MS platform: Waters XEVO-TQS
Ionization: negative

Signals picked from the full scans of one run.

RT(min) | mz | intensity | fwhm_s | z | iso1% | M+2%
20.75 | 140.777 | 5.3e6 | 271 | - | - | -
20.75 | 198.845 | 5.2e6 | 306 | - | - | -
20.75 | 255.758 | 4.5e6 | 45 | - | - | -
20.79 | 264.785 | 6.0e6 | 316 | - | - | -
20.79 | 310.109 | 5.2e6 | 266 | - | - | -
20.79 | 296.730 | 5.1e6 | 393 | - | - | -
20.83 | 265.425 | 5.6e6 | 263 | - | - | -
20.83 | 264.657 | 5.5e6 | 253 | - | - | -
20.88 | 151.085 | 5.0e6 | 29 | - | - | -
20.97 | 310.365 | 4.7e6 | 171 | - | - | -
20.97 | 274.644 | 4.3e6 | 71 | - | - | -
21.05 | 178.550 | 4.4e6 | 129 | - | - | -
21.10 | 116.576 | 5.5e6 | 316 | - | - | -
21.19 | 114.528 | 4.4e6 | 58 | - | - | -
21.27 | 172.788 | 4.8e6 | 32 | - | - | -
21.27 | 156.591 | 4.8e6 | 53 | - | - | -
21.32 | 159.024 | 5.0e6 | 71 | - | - | -
21.36 | 158.896 | 4.7e6 | 179 | - | - | -
21.40 | 169.267 | 4.3e6 | 18 | - | - | -
21.45 | 138.024 | 6.0e6 | 335 | - | - | -
21.45 | 143.210 | 5.8e6 | 324 | - | - | -
21.45 | 264.593 | 4.3e6 | 66 | - | - | -
21.54 | 309.789 | 5.9e6 | 348 | - | - | -
21.54 | 309.597 | 4.9e6 | 18 | - | - | -
21.62 | 173.108 | 4.6e6 | 29 | - | - | -
21.62 | 275.220 | 4.4e6 | 126 | - | - | -
21.71 | 240.650 | 4.6e6 | 237 | - | - | -
21.84 | 277.012 | 4.4e6 | 47 | - | - | -
21.89 | 158.768 | 4.6e6 | 95 | - | - | -
21.93 | 268.882 | 4.9e6 | 411 | - | - | -
21.98 | 227.078 | 4.8e6 | 74 | - | - | -
21.98 | 269.330 | 4.7e6 | 61 | - | - | -
21.98 | 159.152 | 4.7e6 | 171 | - | - | -
22.11 | 241.994 | 4.5e6 | 42 | - | - | -
22.15 | 200.765 | 4.8e6 | 79 | - | - | -
22.20 | 158.832 | 4.4e6 | 248 | - | - | -
22.28 | 196.924 | 4.7e6 | 121 | - | - | -
22.37 | 141.225 | 4.6e6 | 108 | - | - | -
22.41 | 293.529 | 4.7e6 | 24 | - | - | -
22.46 | 297.178 | 5.0e6 | 74 | - | - | -
22.50 | 242.122 | 4.4e6 | 16 | - | - | -
22.50 | 158.768 | 4.3e6 | 37 | - | - | -
22.68 | 159.024 | 4.3e6 | 132 | - | - | -
22.77 | 185.721 | 4.6e6 | 111 | - | - | -
22.81 | 172.788 | 4.3e6 | 21 | - | - | -
22.90 | 118.881 | 5.5e6 | 18 | - | - | -
22.90 | 297.370 | 4.5e6 | 24 | - | - | -
23.03 | 232.263 | 5.2e6 | 16 | - | - | -
23.07 | 185.144 | 4.4e6 | 37 | - | - | -
23.38 | 197.116 | 4.6e6 | 140 | - | - | -
23.64 | 201.278 | 6.2e6 | 97 | - | - | -
23.86 | 289.368 | 5.9e6 | 45 | - | - | -
23.86 | 241.354 | 4.3e6 | 18 | - | - | -
23.91 | 274.836 | 4.4e6 | 47 | - | - | -
24.08 | 151.085 | 5.1e6 | 50 | - | - | -
24.08 | 200.637 | 4.7e6 | 171 | - | - | -
24.08 | 240.650 | 4.3e6 | 37 | - | - | -
24.22 | 297.178 | 4.4e6 | 84 | - | - | -
24.22 | 267.474 | 4.3e6 | 92 | - | - | -
24.65 | 140.841 | 4.8e6 | 50 | - | - | -
